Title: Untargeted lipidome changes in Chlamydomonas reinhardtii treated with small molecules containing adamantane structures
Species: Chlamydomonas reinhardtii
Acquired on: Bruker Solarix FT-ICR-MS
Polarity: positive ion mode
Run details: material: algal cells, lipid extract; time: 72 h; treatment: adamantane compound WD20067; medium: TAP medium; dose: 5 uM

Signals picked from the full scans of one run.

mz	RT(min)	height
1944.707	28.10	3.0e6
254.201	28.11	5.6e6
355.257	28.11	3.3e6
736.339	28.12	7.0e6
184.397	28.12	5.7e6
184.142	28.12	3.8e6
184.405	28.12	3.3e6
153.984	28.12	3.2e6
647.338	28.12	2.4e6
1445.723	28.13	3.0e6
902.765	28.13	2.9e6
762.287	28.13	1.8e6
736.811	28.14	3.0e6
1499.159	28.16	9.1e6
190.649	28.16	2.4e6
1004.652	28.16	2.4e6
1497.721	28.16	2.3e6
1501.157	28.16	2.0e6
736.318	28.17	8.2e6
1004.750	28.17	6.0e6
1004.847	28.18	6.5e6
978.648	28.18	2.4e6
245.528	28.19	6.8e6
381.267	28.19	4.4e6
902.708	28.19	2.2e6
1445.912	28.19	2.2e6
438.862	28.19	1.9e6
1697.346	28.19	1.9e6
978.829	28.20	7.7e6
978.741	28.20	5.6e6
438.380	28.20	3.1e6
153.976	28.20	1.9e6
876.627	28.21	7.1e6
876.553	28.21	6.4e6
737.731	28.21	6.1e6
1923.843	28.21	2.9e6
1569.286	28.21	2.9e6
438.390	28.21	2.6e6
737.079	28.21	1.8e6
850.552	28.22	7.0e6
